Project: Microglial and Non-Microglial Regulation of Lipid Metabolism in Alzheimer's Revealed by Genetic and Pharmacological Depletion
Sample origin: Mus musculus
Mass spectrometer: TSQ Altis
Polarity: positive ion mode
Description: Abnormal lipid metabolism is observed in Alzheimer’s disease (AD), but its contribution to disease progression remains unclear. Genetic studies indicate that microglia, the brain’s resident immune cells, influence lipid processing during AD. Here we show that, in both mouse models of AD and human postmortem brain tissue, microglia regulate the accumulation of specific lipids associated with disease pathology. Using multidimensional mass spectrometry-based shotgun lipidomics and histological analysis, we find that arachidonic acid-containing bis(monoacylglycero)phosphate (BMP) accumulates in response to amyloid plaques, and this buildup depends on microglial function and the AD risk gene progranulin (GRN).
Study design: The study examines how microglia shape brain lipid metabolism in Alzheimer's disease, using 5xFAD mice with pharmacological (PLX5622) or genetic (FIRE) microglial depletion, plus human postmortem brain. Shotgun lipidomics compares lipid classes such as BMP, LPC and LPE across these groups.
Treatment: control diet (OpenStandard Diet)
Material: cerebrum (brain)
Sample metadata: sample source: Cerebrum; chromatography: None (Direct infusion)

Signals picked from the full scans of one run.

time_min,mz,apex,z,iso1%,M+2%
0.03,367.2,5.2e5,1,24,-
0.03,360.2,3.5e5,-,-,-
0.03,523.3,3.1e5,-,-,-
0.03,443.1,3.0e5,-,-,-
0.03,524.3,2.7e5,-,-,-
0.03,471.2,2.5e5,-,-,-
0.03,420.2,2.3e5,-,-,-
0.03,551.3,2.1e5,-,-,-
0.03,525.3,1.7e5,1,50,-
0.03,522.3,1.5e5,-,-,-
0.03,495.3,1.4e5,-,-,-
0.03,590.3,1.3e5,-,-,-
0.03,544.3,1.2e5,-,-,-
0.03,583.4,1.2e5,-,-,-
0.03,533.3,1.1e5,-,-,-
0.03,529.4,1.1e5,-,-,-
0.03,446.2,1.1e5,-,-,-
0.03,442.3,1.0e5,-,-,-
0.03,467.1,1.0e5,-,-,-
0.03,549.3,9.2e4,-,-,-
0.03,362.2,8.4e4,-,-,-
0.03,560.2,8.2e4,-,-,-
0.03,506.4,7.7e4,-,-,-
0.03,559.2,7.2e4,-,-,-
0.03,520.1,6.6e4,-,-,-
0.03,454.2,4.9e4,-,-,-
0.03,456.2,4.5e4,-,-,-
0.05,321.1,2.0e6,1,12,-
0.05,350.1,9.9e5,-,-,-
0.05,157.0,9.0e5,-,-,-
0.05,201.0,8.0e5,1,13,15
0.05,283.1,7.7e5,-,-,-
0.05,197.0,7.4e5,-,-,-
0.05,173.0,6.9e5,-,-,-
0.05,207.0,6.0e5,-,-,-
0.05,199.0,5.7e5,-,-,-
0.05,171.0,5.0e5,1,22,-
0.05,200.1,4.7e5,-,-,-
0.05,319.1,4.4e5,1,33,-
0.05,332.2,4.1e5,-,-,-
0.05,181.0,3.6e5,-,-,-
0.05,177.0,3.2e5,1,22,-
0.05,326.3,2.7e5,-,-,-
0.05,284.2,2.7e5,-,-,-
0.05,304.2,2.7e5,-,-,-
0.05,325.1,2.6e5,-,-,-
0.05,257.0,2.6e5,-,-,-
0.05,355.1,2.6e5,-,-,-
0.05,402.3,2.5e5,-,-,-
0.05,186.1,2.3e5,-,-,-
0.05,545.3,2.2e5,-,-,-
0.05,206.1,2.1e5,-,-,-
0.05,403.2,2.1e5,-,-,-
0.05,179.0,1.8e5,-,-,-
0.05,256.3,1.8e5,-,-,-
0.05,255.0,1.8e5,-,-,-
0.05,501.3,1.7e5,-,-,-
0.05,503.2,1.4e5,-,-,-
0.05,306.1,1.2e5,-,-,-
0.05,532.3,1.2e5,-,-,-
0.05,354.2,1.1e5,-,-,-
0.05,497.2,1.0e5,-,-,-
0.05,312.2,1.0e5,-,-,-
0.05,180.0,9.1e4,-,-,-
0.05,527.2,8.9e4,-,-,-
0.05,573.3,8.6e4,-,-,-
0.05,419.2,8.1e4,-,-,-
0.05,447.2,7.8e4,-,-,-
0.05,152.0,7.3e4,-,-,-
0.05,352.1,6.8e4,-,-,-
0.05,282.1,5.7e4,-,-,-
0.05,412.1,5.4e4,-,-,-
0.06,163.0,2.2e6,-,-,-
0.06,158.0,2.2e6,1,14,1
0.06,169.0,8.9e5,1,16,-
0.06,155.0,8.2e5,1,10,-
0.06,205.0,6.7e5,-,-,-
0.06,274.2,6.1e5,-,-,-
0.06,309.1,3.8e5,-,-,-
0.06,275.1,3.6e5,-,-,-
0.06,371.1,3.6e5,-,-,-
0.06,227.1,3.4e5,-,-,-
0.06,151.0,3.2e5,-,-,-
0.06,165.0,2.7e5,-,-,-
0.06,328.1,2.6e5,-,-,-
0.06,341.2,2.2e5,1,34,-
0.06,399.2,2.0e5,-,-,-
0.06,259.0,1.9e5,-,-,-
0.06,339.1,1.9e5,-,-,-
0.06,277.1,1.9e5,-,-,-
0.06,221.1,1.7e5,-,-,-
0.06,340.2,1.7e5,-,-,-
0.06,286.1,1.6e5,-,-,-
0.06,231.0,1.5e5,-,-,-
0.06,150.1,1.3e5,-,-,-
0.06,388.1,1.1e5,-,-,-
0.06,512.3,1.1e5,-,-,-
0.06,415.2,1.0e5,-,-,-
0.06,166.0,7.2e4,-,-,-
0.06,308.1,6.6e4,-,-,-
0.06,314.2,5.1e4,-,-,-
0.06,586.3,5.0e4,-,-,-
0.06,167.9,4.4e4,-,-,-
0.06,433.3,4.0e4,-,-,-
0.08,174.1,1.2e6,-,-,-
0.08,195.0,4.8e5,-,-,-
0.08,230.1,3.5e5,-,-,-
0.08,470.2,1.9e5,-,-,-
0.08,514.2,1.3e5,-,-,-
0.08,270.2,1.1e5,-,-,-
0.08,272.1,7.6e4,-,-,-
0.08,346.2,7.2e4,-,-,-
0.08,330.2,5.2e4,-,-,-
0.09,228.1,5.2e5,-,-,-
0.09,253.0,4.7e5,-,-,-
0.09,225.0,4.7e5,1,23,-
0.09,184.0,3.3e5,-,-,-
0.09,198.1,2.6e5,-,-,-
0.09,258.1,1.0e5,-,-,-
0.09,162.0,5.3e4,-,-,-
0.09,176.1,4.3e4,-,-,-
0.11,549.7,7.2e3,-,-,-
0.14,287.3,1.0e4,-,-,-
0.15,504.0,9.9e3,-,-,-
0.15,410.5,4.4e3,-,-,-
0.18,429.9,1.0e4,-,-,-
0.18,208.2,8.8e3,-,-,-
0.21,371.6,7.1e3,-,-,-
0.21,289.5,1.6e3,-,-,-
0.23,259.2,1.2e4,-,-,-
0.23,269.0,9.2e3,-,-,-
0.23,222.1,8.4e3,-,-,-
0.24,219.1,9.8e5,1,13,-
0.24,235.1,6.8e5,-,-,-
0.24,261.1,3.4e4,-,-,-
0.24,227.3,8.2e3,-,-,-
0.24,372.2,5.8e3,-,-,-
0.24,275.4,3.2e3,-,-,-
0.26,168.1,9.4e3,-,-,-
0.26,174.1,6.3e3,-,-,-
0.27,254.3,7.6e3,-,-,-
0.27,256.2,4.8e3,-,-,-
0.27,270.1,4.8e3,-,-,-
0.27,240.1,3.5e3,-,-,-
0.27,293.2,2.4e3,-,-,-
0.29,164.0,1.3e4,-,-,-
0.29,172.2,1.2e4,-,-,-
0.29,166.2,4.8e3,-,-,-
0.29,186.0,3.4e3,-,-,-
0.30,355.1,1.6e4,-,-,-
0.30,213.0,1.0e4,-,-,-
0.30,226.2,4.8e3,-,-,-
0.30,230.2,4.6e3,-,-,-
0.32,165.0,2.0e4,-,-,-
0.32,211.2,8.1e3,-,-,-
0.32,187.0,7.5e3,-,-,-
0.32,287.4,3.9e3,-,-,-
0.32,391.3,3.3e3,-,-,-
0.32,260.2,3.1e3,-,-,-
0.32,188.0,2.6e3,-,-,-
0.33,519.1,1.0e4,-,-,-
0.35,175.2,1.2e4,-,-,-
0.36,262.0,2.0e3,-,-,-
0.38,225.3,4.8e3,-,-,-
0.38,245.1,4.1e3,-,-,-
0.41,447.3,5.0e3,-,-,-
0.41,295.1,2.7e3,-,-,-
0.42,216.1,2.7e3,-,-,-
